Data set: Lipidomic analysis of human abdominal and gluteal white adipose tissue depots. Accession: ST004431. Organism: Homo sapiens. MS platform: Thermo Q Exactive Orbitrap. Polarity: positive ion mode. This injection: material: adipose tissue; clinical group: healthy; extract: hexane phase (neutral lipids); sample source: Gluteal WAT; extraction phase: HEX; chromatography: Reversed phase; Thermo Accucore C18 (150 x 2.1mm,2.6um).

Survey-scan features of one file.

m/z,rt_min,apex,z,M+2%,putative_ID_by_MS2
862.899,21.10,2.1e6,-,-,
935.729,21.10,2.1e6,1,-,
589.520,21.10,1.6e6,-,-,C38H69O4+
919.773,21.10,1.5e6,1,-,
361.223,21.10,1.5e6,1,-,Tributyl citrate; C18H32O7 [M+H]+
810.756,21.14,4.5e7,1,17,
860.772,21.14,1.3e7,1,-,TG 51:3; C54H98O6 [M+NH4]+
780.745,21.14,2.5e6,1,-,C49H94O5 [M+NH4]+
815.711,21.14,1.8e6,1,-,
934.823,21.14,1.6e6,1,-,
890.809,21.19,7.3e7,1,-,
924.802,21.19,2.1e7,1,-,TG 56:6; C59H102O6 [M+NH4]+
893.758,21.19,1.3e7,1,21,C56H102NaO6+
808.739,21.19,2.7e6,1,-,
888.711,21.19,2.4e6,1,-,
391.285,21.19,2.0e6,-,-,
880.778,21.19,1.5e6,-,-,
957.788,21.19,1.4e6,1,-,
836.772,21.23,4.8e8,1,18,TG 49:1; C52H98O6 [M+NH4]+
841.728,21.23,1.7e7,1,18,C52H98O6 [M+Na]+
940.834,21.23,1.0e7,1,25,TG 57:5; C60H106O6 [M+NH4]+
537.489,21.23,2.6e6,1,-,C34H65O4+
910.818,21.23,1.8e6,-,-,
857.703,21.23,1.6e6,-,-,
975.758,21.27,2.6e6,-,-,
907.772,21.32,4.6e7,1,23,C57H104NaO6+
923.750,21.32,3.6e6,1,31,C57H104KO6+
902.913,21.36,1.6e7,1,-,
902.673,21.36,2.9e6,1,-,
885.797,21.36,2.8e6,-,-,C57H104O6 [M+H]+
902.819,21.40,3.1e9,1,21,TG 54:3; C57H104O6 [M+NH4]+
603.536,21.40,1.9e7,1,12,C39H71O4+
882.792,21.40,2.2e6,1,-,
887.804,21.40,1.5e6,-,-,
928.832,21.45,1.3e8,1,25,TG 56:4; C59H106O6 [M+NH4]+
902.893,21.45,1.1e7,1,-,
876.804,21.58,3.0e9,1,19,TG 52:2; C55H102O6 [M+NH4]+
860.777,21.58,2.8e6,-,-,
877.946,21.58,2.0e6,-,-,
876.689,21.62,6.8e6,1,21,
876.664,21.62,3.1e6,1,34,
577.520,21.76,2.0e7,1,10,C37H69O4+
601.521,21.76,1.5e6,-,-,C39H69O4+
850.788,21.80,1.7e9,1,18,
908.776,21.80,6.2e6,-,-,
858.792,21.80,3.5e6,1,-,C55H100O5 [M+NH4]+
851.682,21.80,2.1e6,-,-,
855.743,21.84,2.6e7,1,21,
850.855,21.84,6.8e6,1,19,
871.717,21.84,2.0e6,1,30,
888.802,21.89,1.1e7,1,-,TG 53:3; C56H102O6 [M+NH4]+
806.761,21.89,2.5e6,1,-,C51H96O5 [M+NH4]+
884.807,21.93,4.4e6,1,-,
881.757,21.98,2.6e7,1,19,C55H102O6 [M+Na]+
832.777,21.98,5.2e6,1,-,C53H102NO5+
897.730,21.98,2.4e6,1,27,
949.744,21.98,2.0e6,1,23,
575.505,21.98,1.7e6,1,-,C37H67O4+
923.731,21.98,1.5e6,1,-,
551.505,22.02,1.0e7,1,6,
824.772,22.06,5.0e8,1,17,
829.727,22.06,1.6e7,1,17,
834.793,22.06,9.6e6,1,22,C53H100O5 [M+NH4]+
523.473,22.06,1.7e6,1,-,C33H64O5 [M+H-H2O]+
862.787,22.11,4.6e7,1,-,
954.849,22.11,4.0e7,1,-,TG 58:5; C61H108O6 [M+NH4]+
942.848,22.11,5.5e6,1,-,TG 57:4; C60H108O6 [M+NH4]+
914.817,22.11,3.6e6,1,-,TG 55:4; C58H104O6 [M+NH4]+
890.818,22.15,6.5e8,1,21,TG 53:2; C56H104O6 [M+NH4]+
895.773,22.15,2.5e7,1,21,C56H104O6 [M+Na]+
860.808,22.15,9.8e6,1,-,
874.787,22.15,8.8e6,1,-,
910.823,22.15,3.4e6,1,-,
591.536,22.15,3.0e6,1,8,C38H71O4+
911.749,22.15,2.7e6,1,24,
963.760,22.15,2.5e6,1,-,
916.834,22.20,8.2e7,1,23,TG 55:3; C58H106O6 [M+NH4]+
980.864,22.20,4.5e6,1,-,TG 60:6; C63H110O6 [M+NH4]+
822.755,22.20,2.1e6,1,-,TG 48:1; C51H96O6 [M+NH4]+
846.793,22.20,1.7e6,1,-,
846.757,22.20,1.5e6,-,-,TG 50:3; C53H96O6 [M+NH4]+
838.787,22.24,6.1e7,1,16,TG 49:0; C52H100O6 [M+NH4]+
808.777,22.24,1.1e7,1,19,C51H98O5 [M+NH4]+
952.833,22.24,4.2e6,1,-,C61H106O6 [M+NH4]+
921.789,22.24,3.7e6,1,24,
843.743,22.24,3.3e6,1,18,
869.758,22.28,1.4e7,1,20,C54H102O6 [M+Na]+
836.771,22.28,1.0e7,1,-,TG 49:1; C52H98O6 [M+NH4]+
864.803,22.33,3.2e8,1,19,TG 51:1; C54H102O6 [M+NH4]+
930.850,22.37,1.1e9,1,22,
935.803,22.37,4.3e7,1,21,
951.777,22.37,5.1e6,1,23,
1003.794,22.37,3.6e6,1,23,
631.568,22.37,2.6e6,1,13,C41H75O4+
956.864,22.41,7.1e7,1,29,TG 58:4; C61H110O6 [M+NH4]+
961.822,22.41,3.0e6,1,21,
982.878,22.46,6.1e6,1,22,TG 60:5; C63H112O6 [M+NH4]+
886.826,22.46,5.2e6,-,-,C57H108NO5+
912.836,22.46,2.9e6,1,-,
782.760,22.46,2.8e6,1,-,C49H96O5 [M+NH4]+
